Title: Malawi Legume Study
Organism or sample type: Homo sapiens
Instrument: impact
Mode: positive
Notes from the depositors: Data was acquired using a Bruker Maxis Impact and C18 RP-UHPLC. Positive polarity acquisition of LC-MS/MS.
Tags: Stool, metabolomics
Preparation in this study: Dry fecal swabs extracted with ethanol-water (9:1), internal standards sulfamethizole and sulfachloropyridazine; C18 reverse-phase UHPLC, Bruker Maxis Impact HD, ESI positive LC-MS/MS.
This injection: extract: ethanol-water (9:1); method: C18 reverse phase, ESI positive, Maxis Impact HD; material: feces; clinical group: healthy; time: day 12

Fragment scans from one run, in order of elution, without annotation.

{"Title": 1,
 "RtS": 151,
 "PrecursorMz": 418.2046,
 "ms2": [[253.1557, 100], [236.1290, 90], [123.0441, 58], [418.2041, 40], [165.0538, 19], [237.1316, 15], [254.1576, 11], [89.1090, 5], [137.0593, 3], [166.0599, 3], [235.1476, 3], [124.0478, 3], [236.0787, 3]]}

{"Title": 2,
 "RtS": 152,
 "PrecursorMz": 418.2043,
 "ms2": [[236.1302, 100], [253.1552, 95], [418.2047, 51], [123.0434, 48], [165.0544, 30], [237.1317, 25], [254.1616, 8], [245.1908, 5], [362.1381, 5], [153.0186, 5], [404.6758, 5], [329.7438, 5], [124.0454, 4], [261.0996, 4], [334.0956, 4], [235.1431, 4], [153.0696, 4], [225.1550, 4], [400.1982, 4], [228.0644, 4], [250.0381, 4], [86.0981, 4]]}

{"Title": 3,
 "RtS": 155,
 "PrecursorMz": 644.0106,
 "ms2": [[644.0157, 100], [480.0029, 12], [602.0197, 12], [614.0732, 12], [510.0514, 11], [366.1101, 11], [525.0637, 11], [371.0781, 10], [163.0377, 9], [349.0660, 9], [354.8582, 9], [478.7942, 9], [641.2715, 9], [214.1344, 8], [261.1675, 8], [433.0241, 8], [475.4614, 8], [604.2083, 8], [187.1062, 8], [275.0913, 8], [585.3734, 8], [157.0625, 8]]}

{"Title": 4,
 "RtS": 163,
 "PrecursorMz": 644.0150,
 "ms2": [[644.0098, 100], [539.9961, 12], [640.9864, 12], [499.2946, 11], [587.7261, 11], [474.5322, 10], [378.8784, 10], [113.1066, 10], [250.1656, 10], [254.0671, 10], [641.0407, 10], [164.0758, 9], [439.2337, 9], [237.0540, 9], [477.9799, 9], [494.0907, 9], [521.7982, 9], [188.0312, 9], [192.0583, 9], [279.1121, 9], [223.1412, 8], [336.1711, 8]]}

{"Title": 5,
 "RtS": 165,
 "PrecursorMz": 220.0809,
 "ms2": [[147.0444, 100], [220.0812, 24], [215.0209, 21], [119.0487, 19], [148.0459, 13], [160.0851, 11], [204.0976, 10], [78.0451, 10], [107.0450, 9], [204.0739, 9], [165.0725, 8], [139.0438, 7], [190.0857, 7], [92.0565, 7], [190.9661, 7], [211.0673, 7], [105.0384, 7], [179.0010, 7], [215.0736, 7], [147.0241, 7], [162.0377, 7], [201.1117, 7]]}

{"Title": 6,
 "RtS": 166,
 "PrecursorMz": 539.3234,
 "ms2": [[539.3238, 100], [206.1165, 24], [147.0456, 22], [171.1523, 14], [393.2845, 10], [277.1897, 7], [452.5465, 7], [215.0199, 6], [100.0746, 5], [177.8947, 5], [344.1099, 5], [312.0640, 4], [396.1398, 4], [284.0471, 4], [375.2748, 4], [406.2005, 4], [454.8054, 4], [171.1279, 4], [372.9269, 4], [149.0661, 4], [350.3661, 4], [461.1545, 4]]}

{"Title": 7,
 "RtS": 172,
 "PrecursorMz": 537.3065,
 "ms2": [[537.3063, 100], [147.0437, 29], [391.2699, 22], [204.1007, 17], [171.1498, 17], [392.2798, 9], [275.1772, 9], [100.0764, 8], [293.1927, 6], [203.1205, 6], [390.9976, 5], [503.1730, 5], [119.0499, 5], [336.0847, 5], [447.6964, 5], [520.2051, 5], [467.1647, 5], [205.1063, 4], [435.9806, 4], [488.2864, 4], [315.1522, 4], [419.6640, 4]]}

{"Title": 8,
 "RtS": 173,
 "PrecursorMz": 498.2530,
 "ms2": [[498.2587, 100], [177.0550, 46], [322.2121, 28], [234.1111, 17], [145.0276, 14], [323.2127, 7], [304.1987, 6], [496.2399, 5], [306.1863, 4], [348.2005, 4], [341.1019, 3], [233.1332, 3], [149.0643, 3], [305.1818, 3], [337.1146, 3], [117.0355, 3], [496.2940, 3], [358.1005, 3], [495.2899, 3], [166.0537, 2], [369.0957, 2], [178.0597, 2]]}

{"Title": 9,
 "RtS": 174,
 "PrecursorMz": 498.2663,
 "ms2": [[498.2618, 100], [177.0541, 99], [234.1133, 95], [322.2136, 34], [145.0290, 29], [178.0577, 24], [496.2987, 21], [323.2201, 20], [129.1372, 16], [393.1485, 15], [149.0631, 15], [257.0427, 14], [254.0791, 13], [341.1014, 13], [179.0123, 12], [220.0464, 11], [333.3553, 11], [485.0697, 11], [175.0470, 11], [305.1793, 10], [130.1359, 10], [269.1526, 10]]}

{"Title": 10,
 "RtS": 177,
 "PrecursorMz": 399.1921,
 "ms2": [[399.1948, 100], [253.1581, 48], [147.0433, 29], [397.2284, 18], [283.0591, 13], [163.0441, 13], [282.1254, 12], [136.0499, 11], [165.0573, 11], [381.3491, 11], [279.0899, 11], [346.9835, 11], [207.1119, 10], [260.9357, 10], [236.1394, 10], [376.9738, 10], [326.9834, 10], [175.0293, 9], [327.9861, 9], [237.1253, 9], [197.0146, 9], [207.1490, 9]]}

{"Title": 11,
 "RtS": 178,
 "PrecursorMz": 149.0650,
 "ms2": [[105.0334, 100], [112.9920, 29], [129.1618, 27], [132.0029, 27], [99.0421, 25], [117.0498, 16]]}

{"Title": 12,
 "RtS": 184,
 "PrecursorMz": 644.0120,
 "ms2": [[644.0131, 100], [534.4683, 9], [569.2631, 9], [340.1691, 8], [478.7804, 8], [514.9363, 8], [528.2789, 7], [497.0746, 7], [293.0598, 7], [497.5822, 7], [381.0852, 7], [395.0920, 7], [497.9771, 7], [579.7798, 7], [125.0725, 7], [371.0842, 7], [472.3351, 7], [472.9933, 7], [490.2251, 7], [525.9821, 7], [229.1125, 6], [337.1923, 6]]}

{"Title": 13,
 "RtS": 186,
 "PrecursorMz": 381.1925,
 "ms2": [[259.1320, 100], [381.1947, 35], [186.0995, 13], [200.1113, 11], [175.0468, 10], [369.2581, 9], [179.1459, 9], [258.1241, 9], [198.1019, 8], [137.0071, 8], [326.1120, 8], [187.1088, 8], [240.1124, 8], [316.1160, 8], [120.0771, 8], [207.0750, 7], [256.0477, 7], [231.0280, 7], [176.0633, 7], [256.9034, 7], [242.0967, 6], [122.0901, 6]]}

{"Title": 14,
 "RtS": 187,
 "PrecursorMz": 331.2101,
 "ms2": [[331.2081, 100], [149.0593, 91], [150.0628, 9], [329.1901, 8], [183.1468, 6], [315.2377, 5], [105.0386, 5], [329.2146, 5], [105.0262, 4], [298.0622, 4], [329.6651, 4], [205.9984, 4], [165.0938, 4], [288.1442, 4], [134.0128, 3], [214.0861, 3], [109.0646, 3], [120.0818, 3], [125.0911, 3], [133.0595, 3], [198.1353, 3], [254.2040, 3]]}

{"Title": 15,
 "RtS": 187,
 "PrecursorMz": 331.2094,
 "ms2": [[331.2110, 100], [149.0597, 36], [329.1917, 10], [150.0645, 8], [105.0352, 3], [243.0954, 3], [267.0972, 3], [255.0082, 3], [329.1510, 3], [120.0099, 2], [305.0306, 2], [106.0392, 2], [157.0423, 2], [107.0903, 2], [97.0647, 2], [264.0817, 2], [311.7154, 2], [322.1438, 2], [175.1093, 2], [274.9070, 2], [279.0082, 2], [201.0464, 2]]}

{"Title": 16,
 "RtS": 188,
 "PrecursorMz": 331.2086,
 "ms2": [[331.2084, 100], [149.0590, 47], [121.0993, 5], [150.0598, 5], [329.1916, 4], [165.1121, 4], [278.0782, 4], [329.2212, 4], [312.1185, 3], [285.9684, 3], [319.9974, 3], [165.0543, 3], [173.0075, 3], [173.1332, 3], [230.0604, 3], [237.1446, 3], [277.1909, 3], [293.1092, 3], [110.0632, 3], [135.0881, 3], [247.0733, 3], [105.0039, 2]]}

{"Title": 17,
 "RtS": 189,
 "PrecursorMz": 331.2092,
 "ms2": [[331.2080, 100], [149.0599, 55], [329.1960, 10], [150.0657, 4], [221.1080, 4], [194.0932, 3], [209.1062, 3], [84.9606, 3], [83.9753, 3], [131.0864, 3], [172.9548, 3], [250.0660, 3], [328.9733, 3], [186.9636, 3], [249.0382, 3], [263.1631, 3], [110.0723, 2], [163.0569, 2], [181.0164, 2], [210.9385, 2], [227.1507, 2], [241.0469, 2]]}

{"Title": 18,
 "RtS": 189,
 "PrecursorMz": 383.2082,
 "ms2": [[259.1315, 100], [383.2068, 86], [200.1190, 29], [237.1572, 25], [260.1395, 25], [258.1204, 21], [183.0928, 14], [200.0753, 12], [263.1325, 10], [132.1060, 10], [288.1022, 9], [110.0618, 8], [309.0116, 8], [199.1054, 8], [254.9348, 8], [303.1924, 8], [198.1204, 8], [287.1367, 8], [328.3931, 8], [186.0974, 8], [315.0863, 8], [221.0794, 7]]}

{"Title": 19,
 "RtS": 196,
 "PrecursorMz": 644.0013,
 "ms2": [[644.0097, 100], [641.3506, 19], [473.4750, 14], [289.2370, 13], [436.7124, 11], [495.2915, 11], [267.1189, 11], [253.9645, 10], [210.0540, 10], [295.0956, 10], [535.9887, 10], [198.9594, 9], [431.4398, 9], [147.0214, 9], [394.1454, 9], [148.0090, 9], [271.1783, 9], [468.2332, 9], [134.0966, 8], [282.1183, 8], [641.0168, 8], [360.1640, 8]]}

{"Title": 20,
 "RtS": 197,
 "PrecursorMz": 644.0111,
 "ms2": [[644.0080, 100], [147.0419, 19], [149.0603, 15], [275.1835, 14], [548.1420, 14], [497.3141, 12], [483.0070, 12], [237.0187, 11], [402.1725, 11], [171.1190, 11], [259.0141, 11], [204.1065, 10], [642.2723, 10], [177.0597, 10], [496.2456, 10], [497.2392, 10], [623.0294, 10], [202.1275, 10], [482.1370, 10], [641.3271, 10], [258.1222, 9], [537.7141, 9]]}

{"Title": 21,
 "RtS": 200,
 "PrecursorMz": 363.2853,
 "ms2": [[363.2826, 100], [273.1925, 16], [139.0995, 13], [291.2153, 12], [344.2957, 12], [112.1110, 10], [345.2526, 9], [192.1444, 9], [274.1801, 8], [211.1715, 8], [147.0465, 8], [346.2592, 8], [344.2744, 8], [166.1251, 7], [286.1798, 7], [275.1954, 7], [253.0365, 6], [288.2062, 6], [302.8864, 6], [245.0700, 6], [296.1797, 5], [342.0477, 5]]}

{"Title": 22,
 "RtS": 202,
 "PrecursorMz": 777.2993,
 "ms2": [[463.1830, 100], [464.1836, 20], [264.1054, 10], [477.1217, 10], [494.0377, 10], [774.4393, 10], [246.1012, 10], [397.2583, 9], [467.2331, 9], [377.2719, 8], [476.0138, 8], [191.0756, 8], [277.0905, 8], [688.1883, 8], [773.4154, 8], [214.0487, 8], [235.0747, 8], [259.1484, 8], [428.9709, 8], [559.6202, 8], [217.1564, 7], [442.2023, 7]]}

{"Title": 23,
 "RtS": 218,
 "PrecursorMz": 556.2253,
 "ms2": [[303.1713, 100], [180.1018, 97], [301.1537, 64], [304.1725, 15], [124.0766, 13], [181.1023, 8], [177.0602, 7], [158.1087, 7], [140.9987, 7], [331.1530, 6], [213.0616, 6], [427.1179, 6], [121.1061, 6], [369.0278, 6], [238.0943, 6], [239.1884, 6], [271.1239, 6], [365.0089, 6], [370.0665, 6], [445.0056, 6], [492.1672, 6], [422.2002, 5]]}

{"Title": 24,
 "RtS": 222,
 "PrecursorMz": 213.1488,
 "ms2": [[213.1483, 100], [162.0087, 16], [81.0742, 11], [99.0466, 11], [195.1141, 10], [211.0442, 10], [191.1013, 9], [194.9419, 9], [209.1235, 9], [170.0340, 9], [84.9274, 8], [167.0768, 8], [102.9729, 8], [143.9980, 8], [153.1290, 8], [82.9469, 7], [137.0887, 7], [193.0358, 7], [149.0634, 7], [189.0177, 7], [180.0165, 6], [140.9969, 6]]}

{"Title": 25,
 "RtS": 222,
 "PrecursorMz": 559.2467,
 "ms2": [[180.1042, 100], [303.1669, 59], [304.1719, 18], [177.0537, 16], [160.0864, 15], [213.1713, 14], [322.6546, 13], [556.1974, 13], [233.0938, 12], [282.0887, 11], [444.8885, 11], [181.0983, 11], [394.2080, 11], [196.9995, 11], [327.2081, 11], [210.0459, 10], [265.1560, 10], [299.0978, 10], [362.9938, 10], [466.1498, 10], [215.0625, 10], [417.1324, 10]]}

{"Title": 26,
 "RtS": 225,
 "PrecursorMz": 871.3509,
 "ms2": [[871.3503, 100], [283.0944, 13], [554.2065, 12], [632.8679, 11], [609.2345, 10], [695.6014, 10], [211.1434, 9], [202.0538, 9], [325.0985, 9], [688.6722, 9], [270.0773, 9], [353.1131, 9], [416.4989, 9], [579.2149, 9], [603.2439, 9], [790.2512, 9], [253.1358, 8], [364.8857, 8], [410.9393, 8], [444.1644, 8], [596.2158, 8], [734.3038, 8]]}

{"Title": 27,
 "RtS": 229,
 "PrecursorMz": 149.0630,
 "ms2": [[105.0352, 100], [145.9709, 25], [140.9423, 24], [121.1001, 23], [126.0323, 21], [108.9846, 20], [117.0338, 20]]}

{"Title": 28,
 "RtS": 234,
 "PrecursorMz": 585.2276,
 "ms2": [[343.1648, 100], [344.1730, 19], [147.0429, 13], [465.2236, 10], [464.2165, 10], [585.2288, 7], [439.1823, 7], [211.1213, 6], [224.1318, 4], [323.0989, 4], [269.1331, 4], [542.1049, 4], [401.0142, 4], [291.9526, 3], [343.0630, 3], [448.2008, 3], [145.1057, 3], [212.1314, 3], [225.1336, 3], [406.2156, 3], [576.2141, 3], [201.0525, 3]]}

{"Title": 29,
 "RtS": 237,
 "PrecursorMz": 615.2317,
 "ms2": [[177.0529, 100], [615.2336, 56], [439.1785, 43], [422.1604, 23], [201.0553, 22], [178.0584, 21], [145.0304, 20], [440.1880, 20], [212.9088, 19], [256.0613, 16], [413.2758, 15], [438.5263, 14], [587.2806, 14], [185.9531, 13], [243.9464, 13], [576.3568, 13], [80.0573, 13], [147.1272, 13], [563.2159, 13], [297.1359, 12], [291.0610, 12], [323.0935, 12]]}

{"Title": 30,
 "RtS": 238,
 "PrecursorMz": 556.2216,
 "ms2": [[301.1558, 100], [302.1557, 21], [273.1617, 15], [414.2597, 10], [213.1004, 10], [261.1259, 7], [271.1099, 6], [499.2914, 6], [177.0540, 5], [235.1545, 5], [443.8633, 5], [214.1435, 5], [280.1516, 4], [425.0287, 4], [501.7454, 4], [120.0790, 4], [149.0295, 4], [352.1148, 4], [448.9958, 4], [142.0282, 4], [177.0869, 4], [185.1063, 4]]}
